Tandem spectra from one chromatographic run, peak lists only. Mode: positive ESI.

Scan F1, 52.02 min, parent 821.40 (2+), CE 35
1) 478.26,28
2) 577.33,21
3) 583.35,27
4) 648.40,22
5) 668.51,83
6) 676.78,20
7) 677.40,21
8) 682.50,100
9) 690.87,20
10) 693.58,20
11) 702.02,29
12) 725.09,35
13) 733.58,32
14) 739.07,57
15) 799.10,37
16) 803.78,34
17) 804.53,69
18) 812.37,53
19) 813.06,83
20) 1059.48,21
21) 1070.44,24
22) 1133.54,42
23) 1169.54,52
24) 1170.52,25
25) 1226.53,71
26) 1227.56,21
27) 1246.57,49
28) 1247.57,25

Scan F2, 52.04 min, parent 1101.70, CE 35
1) 339.24,6
2) 372.22,2
3) 391.36,2
4) 485.35,20
5) 486.34,7
6) 504.25,4
7) 514.34,3
8) 536.35,2
9) 598.28,2
10) 607.26,9
11) 619.36,2
12) 632.29,4
13) 637.32,2
14) 647.32,28
15) 665.27,100
16) 745.35,3
17) 833.51,2
18) 834.35,2
19) 873.56,2
20) 875.32,2
21) 891.40,5
22) 892.44,7
23) 970.59,4
24) 988.65,3
25) 1043.40,19
26) 1073.48,2
27) 1083.09,2
28) 1083.71,28

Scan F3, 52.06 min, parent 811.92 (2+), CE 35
1) 308.18,2
2) 439.33,1
3) 666.28,9
4) 667.04,5
5) 680.27,36
6) 681.01,17
7) 723.05,13
8) 727.71,2
9) 728.37,3
10) 737.02,100
11) 738.03,9
12) 788.35,11
13) 789.06,10
14) 793.75,7
15) 794.49,4
16) 802.22,6
17) 994.46,2
18) 995.41,3
19) 1065.55,3
20) 1066.51,6
21) 1067.54,2
22) 1164.51,6
23) 1165.52,14
24) 1166.52,7
25) 1167.62,2
26) 1221.58,2
27) 1222.58,5
28) 1223.55,3

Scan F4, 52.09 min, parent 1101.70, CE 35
1) 311.25,1
2) 339.24,6
3) 372.20,2
4) 391.24,3
5) 485.34,17
6) 486.27,7
7) 504.28,3
8) 514.34,3
9) 536.24,3
10) 598.40,3
11) 607.39,10
12) 632.35,2
13) 637.40,2
14) 647.31,28
15) 665.27,100
16) 745.39,3
17) 833.19,2
18) 834.29,2
19) 859.30,2
20) 873.43,1
21) 874.57,2
22) 891.37,7
23) 892.40,7
24) 970.57,6
25) 988.39,4
26) 1043.40,19
27) 1073.52,4
28) 1083.61,28

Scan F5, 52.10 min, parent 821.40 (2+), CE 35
1) 396.27,16
2) 478.27,23
3) 577.41,15
4) 583.40,23
5) 648.34,20
6) 668.51,58
7) 677.04,36
8) 682.53,98
9) 690.78,24
10) 701.88,14
11) 725.08,32
12) 733.41,16
13) 739.07,46
14) 791.65,15
15) 798.90,19
16) 803.81,25
17) 804.53,60
18) 812.72,100
19) 813.48,17
20) 1059.44,19
21) 1133.57,41
22) 1134.56,14
23) 1169.46,46
24) 1170.49,24
25) 1226.48,54
26) 1227.50,29
27) 1246.66,40
28) 1247.61,21

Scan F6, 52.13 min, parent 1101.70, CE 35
1) 339.31,6
2) 357.17,2
3) 372.27,2
4) 391.27,3
5) 485.32,16
6) 486.32,8
7) 504.35,4
8) 514.39,3
9) 536.32,4
10) 598.40,2
11) 607.33,9
12) 632.35,3
13) 637.33,2
14) 647.32,27
15) 665.28,100
16) 712.45,1
17) 730.34,1
18) 745.34,3
19) 834.33,2
20) 859.43,2
21) 873.49,2
22) 891.36,6
23) 892.43,6
24) 970.52,6
25) 988.40,4
26) 1043.44,20
27) 1073.47,2
28) 1083.53,30

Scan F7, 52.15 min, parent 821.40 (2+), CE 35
1) 396.23,15
2) 478.25,23
3) 583.35,20
4) 648.45,16
5) 668.52,63
6) 677.09,28
7) 682.21,61
8) 682.87,32
9) 690.84,22
10) 702.09,25
11) 724.84,18
12) 725.51,15
13) 733.66,30
14) 739.02,49
15) 799.14,38
16) 804.23,72
17) 804.96,16
18) 812.66,100
19) 962.52,17
20) 1133.54,34
21) 1134.52,19
22) 1141.52,15
23) 1169.53,40
24) 1170.50,21
25) 1226.45,47
26) 1227.57,27
27) 1246.58,46
28) 1247.61,23

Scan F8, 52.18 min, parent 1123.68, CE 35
1) 863.44,3
2) 898.57,2
3) 948.62,1
4) 994.56,8
5) 1037.64,4
6) 1061.64,1
7) 1065.62,100
8) 1066.62,3
9) 1095.64,4
10) 1105.64,23

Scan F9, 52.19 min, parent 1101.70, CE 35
1) 339.15,6
2) 357.32,2
3) 372.34,2
4) 391.31,3
5) 485.31,19
6) 486.35,8
7) 504.29,5
8) 514.33,3
9) 536.27,2
10) 598.44,3
11) 607.31,10
12) 619.30,2
13) 632.35,3
14) 637.42,1
15) 647.34,26
16) 665.31,100
17) 745.24,3
18) 834.37,2
19) 859.44,2
20) 873.45,2
21) 875.46,1
22) 891.40,6
23) 892.44,6
24) 970.48,5
25) 988.44,4
26) 1043.48,18
27) 1073.55,3
28) 1083.60,29

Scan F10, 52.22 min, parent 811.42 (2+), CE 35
1) 308.21,3
2) 456.28,2
3) 538.32,2
4) 666.19,15
5) 667.10,3
6) 680.15,51
7) 680.98,13
8) 722.70,13
9) 723.45,4
10) 727.75,4
11) 728.53,3
12) 736.71,100
13) 737.53,21
14) 788.26,18
15) 789.05,5
16) 793.23,6
17) 794.06,6
18) 801.84,5
19) 994.45,4
20) 995.48,3
21) 1065.51,6
22) 1066.48,5
23) 1164.50,13
24) 1165.57,14
25) 1166.53,3
26) 1221.55,5
27) 1222.59,6
28) 1223.58,2

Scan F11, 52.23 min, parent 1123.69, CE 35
1) 863.48,3
2) 898.56,2
3) 948.62,2
4) 994.64,7
5) 1037.64,4
6) 1061.71,1
7) 1065.62,100
8) 1066.71,4
9) 1095.73,4
10) 1105.67,24
11) 1106.74,1

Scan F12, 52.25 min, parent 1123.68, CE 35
1) 863.49,2
2) 898.53,2
3) 948.62,1
4) 994.57,7
5) 1037.63,4
6) 1061.68,2
7) 1065.61,100
8) 1066.63,4
9) 1095.64,4
10) 1105.68,25

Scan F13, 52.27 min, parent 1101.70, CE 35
1) 339.27,5
2) 372.26,3
3) 391.26,3
4) 485.30,18
5) 486.23,8
6) 504.27,5
7) 514.35,3
8) 536.24,3
9) 598.34,3
10) 607.25,11
11) 619.31,2
12) 632.32,3
13) 637.30,2
14) 647.31,31
15) 665.29,100
16) 712.40,2
17) 745.28,4
18) 834.43,2
19) 859.32,2
20) 873.54,2
21) 891.41,8
22) 892.35,5
23) 970.50,5
24) 988.43,4
25) 1043.42,18
26) 1073.55,3
27) 1083.06,2
28) 1083.68,30

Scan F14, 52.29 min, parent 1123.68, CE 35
1) 863.48,3
2) 898.52,2
3) 948.60,1
4) 994.52,8
5) 1037.71,3
6) 1061.70,2
7) 1065.59,100
8) 1066.60,3
9) 1095.67,4
10) 1105.62,23
11) 1106.61,1

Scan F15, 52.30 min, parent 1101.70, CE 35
1) 339.16,5
2) 357.28,2
3) 372.22,2
4) 391.24,3
5) 485.28,18
6) 486.22,8
7) 504.28,5
8) 514.26,3
9) 536.32,3
10) 598.42,3
11) 607.35,8
12) 619.44,2
13) 632.43,3
14) 637.44,2
15) 647.32,29
16) 665.30,100
17) 712.41,2
18) 745.35,3
19) 834.37,2
20) 859.36,3
21) 873.55,2
22) 891.42,6
23) 892.43,5
24) 970.61,4
25) 988.43,4
26) 1043.52,18
27) 1073.54,3
28) 1083.56,27

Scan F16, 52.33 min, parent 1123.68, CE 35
1) 863.45,2
2) 898.55,2
3) 948.60,1
4) 994.59,7
5) 1037.63,4
6) 1061.68,2
7) 1065.63,100
8) 1066.61,3
9) 1095.67,3
10) 1105.64,24
11) 1106.67,1

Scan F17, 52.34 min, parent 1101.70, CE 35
1) 339.21,6
2) 357.15,2
3) 372.21,2
4) 391.34,4
5) 485.33,18
6) 486.25,9
7) 504.28,3
8) 514.27,3
9) 536.34,2
10) 598.32,2
11) 607.39,10
12) 632.38,4
13) 637.25,2
14) 647.27,30
15) 665.25,100
16) 712.50,1
17) 745.29,3
18) 834.39,2
19) 859.36,2
20) 873.46,1
21) 875.37,2
22) 891.39,7
23) 892.36,7
24) 970.54,6
25) 988.43,4
26) 1043.39,18
27) 1073.44,2
28) 1083.58,28

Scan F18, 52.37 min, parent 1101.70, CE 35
1) 339.30,6
2) 357.21,2
3) 372.28,2
4) 391.34,3
5) 485.32,19
6) 486.33,7
7) 504.19,4
8) 514.29,3
9) 536.36,2
10) 598.35,3
11) 607.24,9
12) 619.37,2
13) 632.38,4
14) 637.39,1
15) 647.29,29
16) 665.29,100
17) 745.36,3
18) 834.37,2
19) 859.41,2
20) 873.48,2
21) 875.31,2
22) 891.37,8
23) 892.33,5
24) 970.52,5
25) 988.56,4
26) 1043.42,16
27) 1073.49,2
28) 1083.57,29

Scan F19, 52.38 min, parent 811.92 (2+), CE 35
1) 308.19,2
2) 666.19,10
3) 667.02,5
4) 671.65,2
5) 680.28,35
6) 681.04,21
7) 722.94,11
8) 723.67,5
9) 727.82,2
10) 728.49,3
11) 737.03,100
12) 737.97,12
13) 788.35,10
14) 789.05,9
15) 793.75,7
16) 794.64,4
17) 802.29,7
18) 994.51,2
19) 995.45,2
20) 1065.49,3
21) 1066.52,6
22) 1067.54,2
23) 1164.55,6
24) 1165.55,14
25) 1166.56,6
26) 1221.57,3
27) 1222.60,7
28) 1223.56,4

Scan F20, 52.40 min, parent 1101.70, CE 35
1) 339.25,6
2) 372.32,2
3) 391.31,3
4) 485.33,20
5) 486.27,8
6) 504.29,4
7) 514.24,3
8) 536.32,2
9) 598.31,3
10) 607.28,11
11) 632.33,3
12) 637.29,2
13) 647.29,30
14) 665.28,100
15) 712.46,2
16) 745.35,3
17) 833.52,2
18) 834.34,2
19) 859.41,2
20) 873.50,2
21) 891.43,6
22) 892.43,6
23) 970.41,5
24) 988.53,5
25) 1043.40,19
26) 1073.61,2
27) 1083.05,2
28) 1083.69,29

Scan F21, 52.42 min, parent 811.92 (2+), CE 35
1) 308.24,3
2) 456.25,2
3) 665.78,3
4) 666.57,14
5) 680.28,51
6) 681.02,22
7) 722.86,13
8) 723.60,6
9) 728.14,6
10) 736.83,100
11) 737.52,51
12) 788.35,17
13) 789.05,12
14) 793.70,10
15) 794.55,4
16) 802.22,11
17) 994.48,2
18) 995.46,3
19) 1065.50,4
20) 1066.49,9
21) 1067.54,3
22) 1164.53,8
23) 1165.57,20
24) 1166.57,8
25) 1167.57,2
26) 1221.73,4
27) 1222.64,7
28) 1223.61,3

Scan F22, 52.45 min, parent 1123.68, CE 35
1) 863.47,2
2) 898.57,2
3) 948.60,2
4) 994.67,7
5) 1037.64,4
6) 1061.65,1
7) 1065.62,100
8) 1066.61,4
9) 1095.67,3
10) 1105.66,24
11) 1106.69,1

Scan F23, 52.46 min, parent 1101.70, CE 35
1) 339.20,5
2) 357.30,1
3) 372.27,2
4) 391.31,3
5) 485.31,18
6) 486.27,7
7) 504.22,4
8) 514.30,3
9) 536.28,2
10) 598.38,3
11) 607.27,9
12) 619.41,2
13) 632.30,3
14) 637.38,1
15) 647.32,28
16) 665.27,100
17) 712.46,1
18) 745.40,4
19) 834.35,2
20) 859.34,2
21) 875.34,2
22) 891.39,6
23) 892.38,5
24) 970.47,4
25) 988.39,4
26) 1043.41,17
27) 1073.42,2
28) 1083.55,28

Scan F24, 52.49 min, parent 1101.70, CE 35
1) 339.27,5
2) 357.31,2
3) 372.32,2
4) 391.24,3
5) 485.33,18
6) 486.25,8
7) 504.34,4
8) 514.27,2
9) 536.37,2
10) 598.35,3
11) 607.35,11
12) 619.33,2
13) 632.41,4
14) 637.39,1
15) 647.38,28
16) 665.29,100
17) 745.38,3
18) 834.43,2
19) 859.39,2
20) 873.49,2
21) 874.33,2
22) 891.49,7
23) 892.47,5
24) 970.48,5
25) 988.44,3
26) 1043.42,18
27) 1073.57,2
28) 1083.55,29

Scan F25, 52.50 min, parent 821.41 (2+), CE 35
1) 478.22,25
2) 583.32,28
3) 648.38,28
4) 668.53,72
5) 682.25,97
6) 682.92,23
7) 690.78,19
8) 693.56,18
9) 702.13,29
10) 725.11,44
11) 733.64,29
12) 739.04,51
13) 799.06,37
14) 803.82,32
15) 804.61,71
16) 812.41,44
17) 813.04,100
18) 962.45,22
19) 1059.42,30
20) 1070.40,19
21) 1133.48,45
22) 1134.54,22
23) 1169.47,58
24) 1170.46,25
25) 1226.54,51
26) 1227.57,28
27) 1246.56,41
28) 1247.63,25

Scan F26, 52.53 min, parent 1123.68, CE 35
1) 863.51,2
2) 898.56,2
3) 948.63,1
4) 994.59,8
5) 1037.65,4
6) 1061.71,1
7) 1065.61,100
8) 1066.61,3
9) 1095.62,4
10) 1105.67,24

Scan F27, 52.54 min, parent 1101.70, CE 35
1) 339.15,6
2) 357.27,3
3) 372.22,2
4) 391.23,2
5) 485.28,17
6) 486.28,8
7) 504.20,4
8) 514.26,3
9) 536.29,2
10) 598.38,2
11) 607.38,12
12) 632.37,3
13) 637.41,2
14) 647.26,26
15) 665.32,100
16) 712.45,1
17) 745.25,2
18) 834.35,2
19) 859.35,2
20) 873.50,3
21) 875.42,1
22) 891.37,6
23) 892.41,6
24) 970.55,5
25) 988.54,5
26) 1043.39,18
27) 1073.65,2
28) 1083.60,27

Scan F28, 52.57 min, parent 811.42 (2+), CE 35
1) 308.17,3
2) 439.21,2
3) 456.21,2
4) 666.15,13
5) 667.02,2
6) 680.16,49
7) 681.05,8
8) 722.74,13
9) 723.62,2
10) 727.76,4
11) 728.55,2
12) 736.64,100
13) 737.46,20
14) 788.18,20
15) 789.01,4
16) 793.29,8
17) 794.01,5
18) 801.78,6
19) 994.44,4
20) 995.47,3
21) 1065.50,7
22) 1066.51,5
23) 1164.53,14
24) 1165.56,13
25) 1166.68,3
26) 1221.50,6
27) 1222.62,5
28) 1223.59,2

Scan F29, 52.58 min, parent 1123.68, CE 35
1) 863.57,3
2) 898.52,2
3) 948.56,2
4) 994.60,7
5) 1037.60,4
6) 1061.69,2
7) 1065.62,100
8) 1066.68,3
9) 1095.62,4
10) 1105.66,24
11) 1106.69,1

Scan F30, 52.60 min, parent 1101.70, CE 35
1) 339.23,5
2) 357.19,2
3) 372.16,2
4) 391.20,3
5) 485.30,19
6) 486.25,8
7) 504.22,4
8) 514.29,3
9) 536.35,3
10) 598.35,3
11) 607.25,11
12) 632.32,4
13) 637.35,2
14) 647.29,30
15) 665.30,100
16) 712.29,1
17) 730.42,1
18) 745.31,3
19) 834.42,2
20) 859.36,2
21) 875.48,2
22) 891.38,7
23) 892.41,7
24) 970.49,5
25) 988.50,4
26) 1043.47,20
27) 1073.60,3
28) 1083.59,32

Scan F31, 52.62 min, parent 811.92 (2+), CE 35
1) 666.28,14
2) 666.96,7
3) 671.56,3
4) 680.30,52
5) 680.92,21
6) 681.52,7
7) 723.07,21
8) 727.89,3
9) 728.64,4
10) 736.81,100
11) 737.53,57
12) 788.39,17
13) 789.07,18
14) 793.70,10
15) 794.58,6
16) 801.87,3
17) 802.61,8
18) 994.43,3
19) 995.46,4
20) 1065.52,5
21) 1066.50,9
22) 1067.49,4
23) 1164.52,9
24) 1165.56,22
25) 1166.57,9
26) 1221.65,3
27) 1222.57,8
28) 1223.55,4

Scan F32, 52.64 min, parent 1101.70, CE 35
1) 339.18,6
2) 357.34,2
3) 372.27,3
4) 391.22,2
5) 485.32,19
6) 486.33,9
7) 504.22,6
8) 514.26,3
9) 536.29,2
10) 598.32,3
11) 607.30,10
12) 619.49,2
13) 632.41,4
14) 647.31,30
15) 665.31,100
16) 745.32,4
17) 833.44,2
18) 834.38,2
19) 859.36,2
20) 873.44,2
21) 875.24,2
22) 891.47,7
23) 892.39,7
24) 970.55,5
25) 988.42,5
26) 1043.50,21
27) 1073.57,3
28) 1083.61,31

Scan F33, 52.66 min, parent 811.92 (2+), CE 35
1) 308.24,3
2) 439.27,2
3) 456.23,2
4) 665.84,3
5) 666.62,16
6) 680.30,53
7) 681.03,23
8) 722.90,14
9) 723.60,7
10) 728.18,7
11) 736.82,100
12) 737.53,48
13) 788.44,17
14) 789.09,11
15) 793.41,5
16) 794.12,9
17) 802.21,8
18) 994.43,2
19) 995.48,4
20) 1065.52,5
21) 1066.51,8
22) 1067.54,3
23) 1164.50,8
24) 1165.53,21
25) 1166.56,8
26) 1221.55,3
27) 1222.59,8
28) 1223.60,4

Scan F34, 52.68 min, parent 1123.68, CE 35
1) 863.44,2
2) 898.50,2
3) 948.59,1
4) 994.62,7
5) 1037.61,4
6) 1061.66,1
7) 1065.61,100
8) 1066.59,4
9) 1095.64,4
10) 1105.67,24
11) 1106.62,1

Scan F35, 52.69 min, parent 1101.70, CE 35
1) 339.31,5
2) 357.14,1
3) 372.18,2
4) 391.19,3
5) 485.34,15
6) 486.33,8
7) 504.35,3
8) 514.23,2
9) 535.61,1
10) 536.25,2
11) 598.39,3
12) 607.29,10
13) 632.39,3
14) 637.32,1
15) 647.29,28
16) 665.28,100
17) 712.49,1
18) 745.32,3
19) 834.34,2
20) 859.32,1
21) 891.39,6
22) 892.44,6
23) 970.50,5
24) 988.51,4
25) 1043.45,19
26) 1073.50,2
27) 1083.10,3
28) 1083.74,27

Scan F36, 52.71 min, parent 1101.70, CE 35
1) 339.27,5
2) 357.22,2
3) 372.27,2
4) 391.33,3
5) 485.31,18
6) 486.24,8
7) 504.27,4
8) 514.27,4
9) 536.21,3
10) 598.41,3
11) 607.34,11
12) 619.37,2
13) 632.41,4
14) 647.37,31
15) 665.27,100
16) 712.37,2
17) 730.44,2
18) 745.32,3
19) 833.64,2
20) 834.44,2
21) 859.38,2
22) 891.44,8
23) 892.45,7
24) 970.44,5
25) 988.54,3
26) 1043.53,17
27) 1073.57,2
28) 1083.58,32

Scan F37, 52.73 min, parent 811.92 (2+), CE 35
1) 308.20,2
2) 439.21,2
3) 666.28,13
4) 667.08,5
5) 680.28,47
6) 681.07,22
7) 722.93,14
8) 723.69,6
9) 728.18,5
10) 736.86,100
11) 737.58,39
12) 788.59,24
13) 789.48,2
14) 793.69,10
15) 794.42,4
16) 801.88,3
17) 802.54,8
18) 994.53,2
19) 995.49,4
20) 1065.48,4
21) 1066.51,8
22) 1067.56,3
23) 1164.51,8
24) 1165.58,18
25) 1166.58,9
26) 1221.75,3
27) 1222.62,6
28) 1223.62,4

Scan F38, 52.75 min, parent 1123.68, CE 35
1) 863.48,3
2) 898.51,2
3) 948.59,1
4) 994.58,8
5) 1037.68,4
6) 1061.73,1
7) 1065.62,100
8) 1066.61,4
9) 1095.65,4
10) 1105.62,24

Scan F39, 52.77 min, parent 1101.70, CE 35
1) 339.23,6
2) 357.30,2
3) 372.25,2
4) 391.31,4
5) 485.29,16
6) 486.23,10
7) 504.33,5
8) 514.28,3
9) 536.30,3
10) 598.29,3
11) 607.35,10
12) 619.39,2
13) 632.29,4
14) 637.46,2
15) 647.29,28
16) 665.30,100
17) 745.34,3
18) 834.42,2
19) 859.47,2
20) 873.60,2
21) 875.40,2
22) 891.39,7
23) 892.36,7
24) 970.47,6
25) 988.55,4
26) 1043.50,17
27) 1073.47,2
28) 1083.60,31

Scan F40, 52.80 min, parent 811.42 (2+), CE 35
1) 308.27,2
2) 439.16,2
3) 456.27,2
4) 666.25,12
5) 666.99,2
6) 680.20,51
7) 681.08,11
8) 722.72,15
9) 723.52,3
10) 728.05,5
11) 736.71,100
12) 737.51,18
13) 788.26,15
14) 789.07,6
15) 793.26,6
16) 794.06,6
17) 802.06,5
18) 994.47,3
19) 995.53,2
20) 1065.50,5
21) 1066.51,5
22) 1067.56,2
23) 1164.50,12
24) 1165.54,13
25) 1166.53,4
26) 1221.56,5
27) 1222.57,6
28) 1223.57,2

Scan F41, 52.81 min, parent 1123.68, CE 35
1) 863.45,3
2) 881.45,1
3) 898.56,2
4) 948.59,1
5) 994.61,7
6) 1037.60,4
7) 1061.74,1
8) 1065.60,100
9) 1066.70,4
10) 1095.62,3
11) 1105.64,27
12) 1106.69,1

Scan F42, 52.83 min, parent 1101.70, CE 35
1) 339.23,6
2) 357.10,2
3) 372.23,3
4) 391.23,3
5) 485.31,16
6) 486.36,8
7) 504.34,5
8) 514.28,3
9) 536.24,2
10) 598.38,3
11) 607.26,10
12) 632.29,3
13) 637.32,2
14) 647.38,29
15) 665.34,100
16) 712.43,2
17) 745.32,4
18) 833.40,2
19) 834.32,2
20) 859.38,2
21) 873.46,2
22) 891.36,7
23) 892.32,6
24) 970.52,6
25) 988.54,4
26) 1043.42,19
27) 1073.57,2
28) 1083.60,29

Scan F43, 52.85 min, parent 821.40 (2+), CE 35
1) 478.22,20
2) 577.41,15
3) 583.38,25
4) 648.35,21
5) 660.12,15
6) 668.48,62
7) 676.91,18
8) 682.49,85
9) 690.84,19
10) 733.40,22
11) 738.74,33
12) 739.43,17
13) 791.23,16
14) 799.18,37
15) 804.30,49
16) 804.96,19
17) 812.69,100
18) 962.47,17
19) 1059.43,19
20) 1070.43,15
21) 1133.60,43
22) 1134.59,18
23) 1169.44,39
24) 1170.50,20
25) 1226.54,49
26) 1227.56,27
27) 1246.61,46
28) 1247.57,20

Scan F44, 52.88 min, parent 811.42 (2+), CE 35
1) 308.20,4
2) 439.21,3
3) 456.24,3
4) 665.93,12
5) 666.60,12
6) 680.16,83
7) 681.05,12
8) 722.51,12
9) 723.14,13
10) 727.78,7
11) 728.62,3
12) 736.41,87
13) 737.08,100
14) 788.21,30
15) 789.02,7
16) 793.21,12
17) 794.06,8
18) 801.40,3
19) 802.02,6
20) 994.52,6
21) 995.50,3
22) 1065.47,11
23) 1066.49,7
24) 1164.53,24
25) 1165.57,20
26) 1166.61,5
27) 1221.58,9
28) 1222.57,9

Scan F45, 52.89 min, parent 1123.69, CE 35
1) 863.42,3
2) 898.60,2
3) 948.61,2
4) 994.56,8
5) 1037.61,4
6) 1061.70,2
7) 1065.62,100
8) 1066.71,3
9) 1095.63,3
10) 1105.65,25

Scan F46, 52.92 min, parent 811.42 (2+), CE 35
1) 308.20,3
2) 439.24,2
3) 456.28,2
4) 666.16,13
5) 666.91,3
6) 680.16,53
7) 681.04,9
8) 722.43,5
9) 723.11,10
10) 727.80,4
11) 728.60,2
12) 736.67,100
13) 737.51,17
14) 787.89,8
15) 788.60,13
16) 793.26,6
17) 794.07,4
18) 801.73,5
19) 994.48,4
20) 995.47,3
21) 1065.49,7
22) 1066.50,5
23) 1164.54,15
24) 1165.58,12
25) 1166.57,3
26) 1221.59,7
27) 1222.62,5
28) 1223.56,2

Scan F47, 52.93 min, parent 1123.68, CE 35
1) 863.53,3
2) 898.55,2
3) 948.61,1
4) 994.57,8
5) 1037.63,4
6) 1061.71,1
7) 1065.61,100
8) 1066.71,3
9) 1095.66,3
10) 1105.66,25

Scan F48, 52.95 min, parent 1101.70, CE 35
1) 339.18,6
2) 357.26,2
3) 372.19,2
4) 391.27,3
5) 485.33,15
6) 486.26,7
7) 504.35,3
8) 514.29,3
9) 536.27,2
10) 598.31,2
11) 607.26,9
12) 632.32,3
13) 637.31,4
14) 647.40,24
15) 665.28,100
16) 712.34,1
17) 730.26,2
18) 745.41,2
19) 834.49,2
20) 859.34,1
21) 875.41,1
22) 891.44,5
23) 892.46,6
24) 970.45,4
25) 988.38,4
26) 1043.41,16
27) 1073.38,2
28) 1083.57,28

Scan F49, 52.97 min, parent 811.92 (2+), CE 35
1) 308.27,3
2) 439.12,2
3) 666.33,13
4) 667.09,6
5) 680.35,50
6) 681.08,18
7) 722.90,13
8) 723.59,6
9) 727.90,3
10) 728.64,4
11) 736.90,100
12) 737.55,37
13) 788.40,16
14) 789.09,10
15) 793.72,11
16) 794.57,3
17) 802.18,7
18) 994.50,2
19) 995.50,4
20) 1065.52,4
21) 1066.53,8
22) 1067.53,3
23) 1164.56,8
24) 1165.56,19
25) 1166.55,8
26) 1221.57,3
27) 1222.58,9
28) 1223.62,3

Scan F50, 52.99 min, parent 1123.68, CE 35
1) 863.44,2
2) 898.61,2
3) 948.61,2
4) 994.59,7
5) 1037.64,4
6) 1061.72,2
7) 1065.63,100
8) 1066.61,4
9) 1095.63,4
10) 1105.65,24
11) 1106.68,1

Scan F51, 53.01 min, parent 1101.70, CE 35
1) 339.31,5
2) 372.30,3
3) 391.26,3
4) 485.32,17
5) 486.31,9
6) 504.32,4
7) 514.36,2
8) 536.32,2
9) 598.36,3
10) 607.35,10
11) 619.49,2
12) 632.40,3
13) 637.41,2
14) 647.34,27
15) 665.27,100
16) 712.43,1
17) 745.36,3
18) 833.51,2
19) 834.43,3
20) 859.42,2
21) 875.30,2
22) 891.38,7
23) 892.41,6
24) 970.49,6
25) 988.50,5
26) 1043.46,17
27) 1073.58,2
28) 1083.56,33

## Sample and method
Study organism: Hevea brasiliensis
Instrument: LTQ-FT (Thermo Fisher Scientific)
Run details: isolate: KDRI2022_MSR1_SSP002; organism: Hevea brasiliensis; tissue: leaf
Data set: Hevea brasiliensis leaf metabolite analysis
Accession: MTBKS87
